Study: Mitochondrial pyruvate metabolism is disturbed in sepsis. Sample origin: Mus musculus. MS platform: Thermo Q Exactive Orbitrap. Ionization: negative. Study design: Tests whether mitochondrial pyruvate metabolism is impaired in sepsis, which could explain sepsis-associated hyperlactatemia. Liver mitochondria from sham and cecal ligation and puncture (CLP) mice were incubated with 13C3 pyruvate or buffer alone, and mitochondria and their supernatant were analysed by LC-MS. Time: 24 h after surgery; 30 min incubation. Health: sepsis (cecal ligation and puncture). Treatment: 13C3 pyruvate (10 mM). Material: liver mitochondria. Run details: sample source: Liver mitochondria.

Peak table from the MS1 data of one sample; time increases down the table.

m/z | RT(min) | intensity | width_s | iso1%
301.059 | 29.99 | 5.6e5 | 46 | -
299.258 | 30.00 | 1.5e6 | 16 | 19
272.230 | 30.01 | 5.6e5 | 15 | -
542.454 | 30.01 | 5.5e5 | 69 | -
212.070 | 30.01 | 4.2e5 | 3 | -
500.370 | 30.01 | 4.1e5 | 56 | -
468.352 | 30.02 | 4.2e5 | 22 | -
342.263 | 30.03 | 1.3e6 | 13 | -
483.343 | 30.03 | 1.0e6 | 45 | 33
334.285 | 30.03 | 3.9e5 | 19 | -
271.227 | 30.04 | 3.3e6 | 15 | -
437.107 | 30.04 | 1.4e6 | 46 | -
213.186 | 30.04 | 1.3e6 | 23 | 18
439.104 | 30.04 | 5.4e5 | 31 | -
424.306 | 30.04 | 5.0e5 | 20 | -
212.080 | 30.04 | 3.7e5 | 6 | -
373.261 | 30.04 | 3.1e5 | 10 | -
380.279 | 30.06 | 6.4e6 | 13 | 22
505.301 | 30.06 | 1.5e6 | 11 | 26
531.317 | 30.06 | 6.6e5 | 11 | -
356.234 | 30.07 | 5.2e5 | 13 | -
376.269 | 30.08 | 1.7e6 | 17 | -
393.293 | 30.08 | 5.3e5 | 5 | -
326.268 | 30.08 | 4.5e5 | 18 | -
395.327 | 30.08 | 3.5e5 | 16 | -
470.396 | 30.08 | 3.4e5 | 13 | -
269.186 | 30.09 | 5.2e5 | 14 | -
320.258 | 30.09 | 4.9e5 | 12 | -
352.224 | 30.09 | 3.3e5 | 14 | -
299.233 | 30.11 | 3.6e6 | 13 | -
369.274 | 30.11 | 2.8e6 | 15 | -
399.358 | 30.11 | 3.3e5 | 29 | -
381.230 | 30.12 | 6.9e6 | 11 | 20
213.074 | 30.12 | 4.1e5 | 5 | -
429.296 | 30.13 | 1.3e6 | 14 | 23
653.301 | 30.13 | 5.5e5 | 9 | -
512.443 | 30.13 | 4.6e5 | 21 | -
459.343 | 30.13 | 3.8e5 | 12 | -
405.251 | 30.14 | 3.2e5 | 13 | -
449.338 | 30.15 | 4.2e5 | 25 | -
351.252 | 30.15 | 1.6e6 | 13 | -
300.236 | 30.15 | 5.9e5 | 13 | -
368.279 | 30.16 | 9.6e5 | 27 | -
370.277 | 30.16 | 6.9e5 | 14 | -
213.074 | 30.16 | 5.3e5 | 4 | -
385.342 | 30.16 | 5.2e5 | 25 | -
405.286 | 30.17 | 1.1e6 | 12 | 23
393.293 | 30.17 | 5.3e5 | 7 | -
476.385 | 30.17 | 3.2e5 | 7 | -
383.226 | 30.17 | 3.1e5 | 10 | -
142.124 | 30.18 | 4.6e6 | 13 | 8
376.261 | 30.18 | 2.3e6 | 12 | 20
197.154 | 30.18 | 2.0e6 | 12 | -
386.289 | 30.18 | 1.3e6 | 13 | -
686.539 | 30.18 | 9.1e5 | 13 | 51
406.295 | 30.18 | 4.4e5 | 11 | -
352.255 | 30.18 | 3.7e5 | 13 | -
405.310 | 30.19 | 5.6e5 | 15 | -
340.284 | 30.19 | 5.0e5 | 13 | -
457.283 | 30.19 | 3.1e5 | 16 | -
493.328 | 30.20 | 3.8e5 | 21 | -
424.353 | 30.20 | 3.7e5 | 15 | -
484.375 | 30.20 | 3.1e5 | 40 | -
425.256 | 30.21 | 4.3e6 | 10 | 20
212.070 | 30.21 | 4.4e5 | 12 | -
393.310 | 30.22 | 1.8e6 | 14 | -
393.293 | 30.22 | 5.1e5 | 5 | -
388.284 | 30.22 | 5.0e5 | 13 | -
382.269 | 30.23 | 3.8e5 | 13 | -
319.226 | 30.24 | 1.5e6 | 15 | -
356.278 | 30.24 | 3.2e5 | 35 | -
394.314 | 30.25 | 5.2e5 | 14 | -
212.080 | 30.25 | 3.9e5 | 12 | -
442.291 | 30.25 | 3.8e5 | 12 | -
345.193 | 30.26 | 5.9e5 | 13 | -
341.279 | 30.26 | 4.8e5 | 41 | -
430.364 | 30.27 | 2.6e6 | 16 | 25
478.328 | 30.27 | 6.3e5 | 13 | -
139.040 | 30.27 | 3.5e5 | 93 | -
469.284 | 30.28 | 2.4e6 | 10 | 22
431.312 | 30.28 | 1.1e6 | 18 | 24
370.342 | 30.28 | 7.9e5 | 16 | -
487.354 | 30.28 | 6.1e5 | 24 | -
454.283 | 30.28 | 4.1e5 | 9 | -
320.229 | 30.28 | 3.7e5 | 13 | -
418.306 | 30.29 | 6.8e5 | 13 | -
213.074 | 30.29 | 5.0e5 | 6 | -
212.080 | 30.29 | 4.1e5 | 2 | -
251.201 | 30.30 | 1.9e6 | 12 | 17
393.292 | 30.31 | 6.1e5 | 10 | -
384.253 | 30.31 | 4.2e5 | 14 | -
114.092 | 30.33 | 1.8e6 | 22 | -
196.170 | 30.33 | 1.8e6 | 36 | -
513.310 | 30.33 | 1.3e6 | 10 | 27
86.061 | 30.33 | 3.1e5 | 70 | -
304.227 | 30.34 | 8.3e5 | 18 | -
361.185 | 30.34 | 5.7e5 | 12 | -
213.074 | 30.34 | 4.1e5 | 3 | -
301.165 | 30.34 | 3.9e5 | 11 | -
426.369 | 30.35 | 4.9e5 | 42 | -
346.248 | 30.38 | 1.9e6 | 12 | -
321.209 | 30.38 | 9.3e5 | 10 | -
239.201 | 30.38 | 7.3e5 | 28 | -
311.269 | 30.38 | 3.5e5 | 16 | -
368.327 | 30.38 | 2.4e6 | 21 | 22
406.270 | 30.39 | 1.4e6 | 13 | 24
428.348 | 30.40 | 4.2e6 | 14 | 26
404.304 | 30.40 | 7.1e5 | 21 | -
212.070 | 30.40 | 5.1e5 | 10 | -
347.251 | 30.40 | 4.3e5 | 12 | -
601.363 | 30.40 | 3.9e5 | 11 | -
392.256 | 30.40 | 3.2e5 | 21 | -
496.411 | 30.41 | 1.7e6 | 16 | -
416.300 | 30.41 | 1.6e6 | 25 | 24
401.301 | 30.41 | 1.4e6 | 62 | 24
557.337 | 30.41 | 5.3e5 | 12 | -
512.407 | 30.41 | 3.3e5 | 32 | -
366.311 | 30.42 | 4.0e5 | 13 | -
220.146 | 30.42 | 3.6e5 | 15 | -
413.337 | 30.43 | 1.3e6 | 16 | 24
139.076 | 30.43 | 9.9e5 | 17 | -
272.222 | 30.43 | 7.6e5 | 13 | -
212.080 | 30.43 | 4.4e5 | 8 | -
227.212 | 30.44 | 6.7e6 | 16 | 14
427.317 | 30.44 | 5.4e6 | 16 | 25
353.315 | 30.44 | 5.6e5 | 14 | -
392.276 | 30.44 | 4.9e5 | 34 | -
213.074 | 30.44 | 4.6e5 | 8 | -
403.272 | 30.45 | 1.6e6 | 16 | 20
393.269 | 30.45 | 7.2e5 | 34 | -
286.238 | 30.45 | 6.0e5 | 13 | -
497.415 | 30.46 | 5.1e5 | 16 | -
393.293 | 30.48 | 6.2e5 | 12 | 38
417.323 | 30.48 | 5.6e5 | 21 | -
248.201 | 30.49 | 9.5e5 | 13 | -
225.197 | 30.49 | 3.5e5 | 18 | -
413.373 | 30.50 | 5.9e6 | 14 | 26
283.238 | 30.50 | 4.9e6 | 15 | 16
391.273 | 30.50 | 2.6e6 | 34 | -
475.167 | 30.50 | 4.3e5 | 134 | -
462.346 | 30.50 | 4.1e5 | 39 | -
254.175 | 30.50 | 3.7e5 | 25 | -
240.233 | 30.51 | 1.1e6 | 13 | -
745.648 | 30.51 | 5.7e5 | 13 | -
212.080 | 30.51 | 4.5e5 | 4 | -
313.237 | 30.51 | 3.4e5 | 11 | -
403.295 | 30.52 | 4.1e5 | 25 | -
586.646 | 30.53 | 1.3e6 | 12 | 43
336.373 | 30.53 | 7.3e5 | 12 | -
335.269 | 30.53 | 4.5e5 | 17 | -
477.310 | 30.53 | 4.2e5 | 21 | -
556.470 | 30.53 | 3.2e5 | 32 | -
526.459 | 30.54 | 1.5e6 | 20 | 35
295.238 | 30.54 | 3.1e5 | 25 | -
212.080 | 30.55 | 4.5e5 | 4 | -
341.315 | 30.55 | 3.6e5 | 28 | -
501.354 | 30.56 | 8.7e5 | 18 | -
600.662 | 30.56 | 3.9e5 | 11 | -
610.675 | 30.56 | 3.6e5 | 8 | -
252.358 | 30.57 | 2.2e6 | 13 | -
314.391 | 30.57 | 5.4e5 | 11 | -
585.640 | 30.57 | 3.5e5 | 10 | -
373.269 | 30.57 | 3.1e5 | 15 | -
393.293 | 30.58 | 6.2e5 | 7 | -
254.363 | 30.58 | 5.3e5 | 11 | -
254.365 | 30.58 | 4.1e5 | 9 | -
445.319 | 30.61 | 5.8e5 | 16 | -
212.080 | 30.61 | 4.3e5 | 6 | -
452.337 | 30.61 | 4.1e5 | 18 | -
254.377 | 30.61 | 3.7e5 | 6 | -
408.358 | 30.62 | 8.4e5 | 22 | -
425.345 | 30.62 | 5.3e5 | 19 | -
212.070 | 30.62 | 4.9e5 | 14 | -
256.375 | 30.62 | 4.1e5 | 12 | -
468.380 | 30.63 | 1.1e6 | 28 | 36
364.320 | 30.64 | 3.9e5 | 18 | -
172.098 | 30.65 | 3.5e6 | 16 | 8
369.274 | 30.65 | 1.6e6 | 15 | -
415.353 | 30.66 | 5.8e5 | 32 | -
338.268 | 30.67 | 8.2e5 | 14 | 25
393.293 | 30.67 | 6.5e5 | 9 | -
354.282 | 30.67 | 3.3e5 | 14 | -
424.342 | 30.68 | 1.9e6 | 18 | -
241.217 | 30.68 | 1.7e6 | 14 | 17
212.070 | 30.68 | 5.1e5 | 10 | -
454.372 | 30.68 | 3.8e5 | 24 | -
486.391 | 30.70 | 7.2e5 | 49 | -
125.097 | 30.70 | 5.5e5 | 15 | -
212.080 | 30.71 | 4.4e5 | 10 | -
417.332 | 30.72 | 3.2e6 | 25 | -
356.298 | 30.72 | 1.5e6 | 25 | -
353.268 | 30.72 | 9.1e5 | 13 | -
403.316 | 30.72 | 8.7e5 | 30 | 23
499.338 | 30.72 | 6.8e5 | 16 | 29
423.358 | 30.72 | 6.4e5 | 17 | -
465.406 | 30.72 | 4.7e5 | 13 | -
285.254 | 30.72 | 4.0e5 | 74 | -
483.380 | 30.73 | 2.8e6 | 17 | 29
759.664 | 30.73 | 1.1e6 | 15 | -
370.278 | 30.73 | 3.4e5 | 14 | -
481.364 | 30.73 | 3.1e5 | 44 | -
161.046 | 30.74 | 8.0e6 | 39 | -
530.370 | 30.74 | 1.4e6 | 16 | 29
393.293 | 30.74 | 6.1e5 | 6 | -
509.394 | 30.74 | 3.3e5 | 16 | -
418.335 | 30.75 | 8.0e5 | 16 | -
165.041 | 30.75 | 3.4e5 | 41 | -
773.679 | 30.75 | 3.3e5 | 14 | -
355.295 | 30.76 | 7.1e6 | 27 | -
318.242 | 30.76 | 4.5e6 | 13 | 20
254.248 | 30.76 | 2.8e6 | 13 | 17
324.253 | 30.76 | 6.6e5 | 14 | -
419.282 | 30.76 | 4.4e5 | 227 | -
873.748 | 30.76 | 3.8e5 | 12 | 60
299.269 | 30.78 | 1.5e6 | 28 | -
239.059 | 30.78 | 6.0e5 | 13 | -
760.667 | 30.78 | 5.2e5 | 13 | -
382.295 | 30.80 | 3.3e6 | 14 | 24
473.282 | 30.81 | 4.1e6 | 10 | 32
384.321 | 30.81 | 8.8e5 | 17 | 21
407.327 | 30.82 | 8.3e5 | 64 | -
286.238 | 30.82 | 5.6e5 | 15 | -
519.380 | 30.83 | 4.0e5 | 14 | -
479.348 | 30.84 | 4.1e5 | 21 | -
444.343 | 30.84 | 1.5e6 | 17 | 21
409.342 | 30.84 | 8.5e5 | 33 | 30
322.273 | 30.84 | 5.1e5 | 13 | -
412.269 | 30.84 | 3.4e5 | 21 | -
411.358 | 30.84 | 3.1e5 | 21 | -
212.070 | 30.85 | 5.3e5 | 13 | -
300.272 | 30.85 | 3.2e5 | 24 | -
359.289 | 30.86 | 1.1e6 | 24 | -
443.304 | 30.86 | 4.1e5 | 15 | -
283.274 | 30.86 | 4.1e5 | 14 | -
420.299 | 30.87 | 3.3e5 | 13 | -
373.306 | 30.92 | 3.2e5 | 55 | -
299.258 | 30.93 | 5.2e5 | 16 | -
323.269 | 30.93 | 3.7e5 | 24 | -
486.427 | 30.93 | 3.6e5 | 33 | -
254.220 | 30.94 | 1.3e6 | 13 | -
393.293 | 30.94 | 5.3e5 | 9 | -
439.353 | 30.94 | 4.1e5 | 18 | -
442.364 | 30.95 | 5.7e5 | 12 | -
384.172 | 30.95 | 5.1e5 | 102 | -
471.380 | 30.96 | 6.5e5 | 25 | -
407.309 | 30.96 | 3.9e5 | 23 | -
401.337 | 30.97 | 1.8e6 | 17 | 24
388.295 | 30.97 | 7.1e5 | 13 | 34
455.421 | 30.97 | 5.6e5 | 39 | -
225.197 | 30.97 | 4.8e5 | 16 | -
317.211 | 30.97 | 4.8e5 | 16 | -
172.966 | 30.97 | 3.3e5 | 290 | -
448.317 | 30.98 | 8.0e5 | 13 | -
481.401 | 30.98 | 4.4e5 | 28 | -
253.217 | 31.00 | 6.8e6 | 13 | -
314.269 | 31.00 | 7.0e5 | 12 | -
393.293 | 31.00 | 5.3e5 | 3 | -
372.274 | 31.00 | 3.3e5 | 23 | -
312.253 | 31.01 | 5.4e5 | 27 | -
469.401 | 31.01 | 3.9e5 | 13 | -
385.170 | 31.02 | 4.8e5 | 123 | -
397.306 | 31.04 | 1.4e6 | 16 | -
455.348 | 31.04 | 8.3e5 | 17 | -
393.292 | 31.04 | 5.5e5 | 3 | -
414.285 | 31.04 | 4.2e5 | 16 | -
407.309 | 31.04 | 3.2e5 | 5 | -
383.173 | 31.05 | 4.7e6 | 135 | 11
323.152 | 31.05 | 1.1e6 | 81 | -
341.268 | 31.07 | 3.6e5 | 25 | -
398.309 | 31.07 | 3.3e5 | 17 | -
393.292 | 31.09 | 5.8e5 | 14 | -
376.320 | 31.10 | 8.5e5 | 14 | -
125.097 | 31.11 | 6.5e5 | 16 | -
773.679 | 31.13 | 5.3e5 | 13 | -
254.248 | 31.15 | 4.2e6 | 13 | 17
759.664 | 31.15 | 1.4e6 | 13 | 51
212.070 | 31.15 | 5.8e5 | 26 | -
509.394 | 31.15 | 4.6e5 | 14 | -
85.029 | 31.16 | 8.8e5 | 8 | -
873.748 | 31.16 | 6.3e5 | 14 | -
443.348 | 31.17 | 7.0e5 | 58 | -
415.353 | 31.17 | 3.6e5 | 20 | -
445.364 | 31.18 | 3.3e5 | 55 | -
241.217 | 31.19 | 5.5e6 | 13 | 16
439.317 | 31.19 | 1.4e6 | 18 | 30
564.475 | 31.19 | 4.5e5 | 28 | 42
393.293 | 31.21 | 6.0e5 | 12 | -
212.080 | 31.21 | 4.8e5 | 4 | -
874.751 | 31.22 | 3.5e5 | 14 | -
85.029 | 31.23 | 8.1e5 | 8 | -
447.343 | 31.23 | 5.7e5 | 13 | -
542.454 | 31.23 | 4.2e5 | 29 | -
436.354 | 31.23 | 3.4e5 | 11 | -
556.386 | 31.24 | 2.0e6 | 14 | 34
454.353 | 31.24 | 6.1e5 | 13 | 27
528.474 | 31.25 | 8.6e5 | 72 | -
432.384 | 31.26 | 4.0e5 | 33 | -
269.259 | 31.28 | 5.9e5 | 16 | -
357.310 | 31.29 | 3.3e5 | 22 | -
425.337 | 31.30 | 2.8e6 | 14 | 27
529.478 | 31.30 | 3.2e5 | 41 | -
628.363 | 31.30 | 3.1e5 | 17 | -
363.276 | 31.31 | 5.7e5 | 16 | -
472.375 | 31.31 | 4.3e5 | 28 | -
387.321 | 31.31 | 5.5e6 | 17 | 22
346.285 | 31.31 | 1.1e6 | 64 | -
339.300 | 31.32 | 2.4e6 | 14 | 23
267.243 | 31.32 | 2.2e6 | 17 | 19
341.279 | 31.32 | 8.4e5 | 13 | -
147.030 | 31.32 | 4.5e5 | 15 | -
611.508 | 31.32 | 4.5e5 | 13 | 45
493.364 | 31.33 | 1.5e6 | 13 | 28
556.433 | 31.33 | 9.8e5 | 18 | 38
327.300 | 31.33 | 5.7e5 | 17 | -
338.288 | 31.33 | 5.0e5 | 23 | -
212.080 | 31.36 | 5.0e5 | 23 | -
331.226 | 31.36 | 4.1e5 | 14 | -
468.352 | 31.36 | 3.7e5 | 41 | -
161.046 | 31.37 | 8.1e6 | 37 | -
532.388 | 31.37 | 9.0e5 | 18 | -
393.292 | 31.38 | 5.7e5 | 11 | -
337.284 | 31.39 | 2.4e6 | 25 | -
196.170 | 31.39 | 5.9e5 | 19 | -
413.337 | 31.39 | 5.4e5 | 27 | -
170.119 | 31.40 | 3.2e6 | 19 | 9
467.349 | 31.40 | 1.1e6 | 35 | -
402.311 | 31.41 | 7.8e5 | 14 | -
411.322 | 31.41 | 7.4e5 | 21 | -
462.333 | 31.43 | 9.2e5 | 13 | 25
518.370 | 31.44 | 4.0e5 | 17 | -
369.274 | 31.46 | 9.8e5 | 15 | -
469.437 | 31.46 | 8.0e5 | 12 | 32
408.311 | 31.47 | 3.7e5 | 19 | -
433.319 | 31.48 | 1.2e6 | 37 | 25
147.030 | 31.48 | 4.2e5 | 10 | -
403.315 | 31.49 | 3.6e5 | 23 | -
510.427 | 31.50 | 3.2e5 | 25 | -
430.364 | 31.52 | 6.2e5 | 13 | -
433.298 | 31.52 | 3.9e5 | 66 | -
85.029 | 31.53 | 8.6e5 | 4 | -
386.289 | 31.54 | 1.8e6 | 18 | 26
311.294 | 31.54 | 1.3e6 | 29 | -
346.284 | 31.54 | 1.1e6 | 3 | -
393.293 | 31.54 | 6.2e5 | 10 | -
540.401 | 31.54 | 3.2e5 | 36 | -
326.268 | 31.54 | 3.3e6 | 18 | 20
283.238 | 31.54 | 8.7e5 | 14 | 20
212.070 | 31.54 | 5.8e5 | 42 | -
445.319 | 31.55 | 7.6e5 | 14 | 28
267.232 | 31.56 | 5.2e5 | 18 | -
572.436 | 31.56 | 3.3e5 | 48 | -
457.364 | 31.57 | 2.9e6 | 51 | -
469.364 | 31.57 | 2.2e6 | 16 | -
379.339 | 31.59 | 1.8e6 | 15 | -
346.284 | 31.59 | 1.0e6 | 3 | -
393.292 | 31.59 | 6.2e5 | 9 | -
435.316 | 31.59 | 3.9e5 | 44 | -
85.029 | 31.60 | 8.6e5 | 4 | -
407.309 | 31.60 | 3.6e5 | 6 | -
161.045 | 31.61 | 8.3e6 | 7 | -
414.313 | 31.61 | 2.5e6 | 14 | -
440.364 | 31.61 | 1.3e6 | 14 | -
416.310 | 31.61 | 8.7e5 | 14 | -
470.367 | 31.61 | 6.5e5 | 15 | -
578.490 | 31.61 | 5.3e5 | 52 | 46
378.336 | 31.62 | 7.0e6 | 15 | -
112.002 | 31.62 | 6.0e5 | 208 | -
424.342 | 31.63 | 1.5e6 | 16 | 27
388.305 | 31.63 | 4.1e5 | 13 | -
482.404 | 31.64 | 3.7e5 | 13 | -
367.295 | 31.64 | 3.5e5 | 17 | -
458.367 | 31.65 | 7.2e5 | 53 | -
414.332 | 31.66 | 8.6e5 | 13 | 27
85.029 | 31.66 | 8.1e5 | 3 | -
509.360 | 31.66 | 3.4e5 | 20 | -
481.400 | 31.67 | 1.1e6 | 13 | -
459.379 | 31.67 | 1.0e6 | 24 | 30
470.396 | 31.67 | 4.1e5 | 13 | -
431.340 | 31.68 | 9.4e5 | 21 | 27
220.206 | 31.68 | 4.6e5 | 11 | -
455.384 | 31.69 | 7.1e6 | 14 | 27
419.318 | 31.69 | 6.8e5 | 235 | -
413.289 | 31.69 | 5.6e5 | 13 | -
354.311 | 31.69 | 5.0e5 | 30 | -
238.217 | 31.70 | 5.9e5 | 14 | -
695.311 | 31.71 | 2.4e6 | 11 | 41
314.269 | 31.71 | 4.4e5 | 25 | -
85.029 | 31.72 | 7.3e5 | 2 | -
393.292 | 31.73 | 6.1e5 | 32 | -
483.416 | 31.74 | 3.4e5 | 21 | -
447.343 | 31.74 | 3.4e5 | 15 | -
115.923 | 31.74 | 3.1e5 | 14 | -
255.225 | 31.75 | 1.9e6 | 4 | 19
132.943 | 31.75 | 7.2e5 | 273 | -
255.239 | 31.77 | 1.7e6 | 14 | -
213.074 | 31.77 | 6.2e5 | 253 | -
429.332 | 31.77 | 3.8e5 | 17 | -
161.045 | 31.77 | 8.6e6 | 19 | -
101.934 | 31.77 | 1.8e6 | 274 | -
512.476 | 31.77 | 1.5e6 | 11 | -
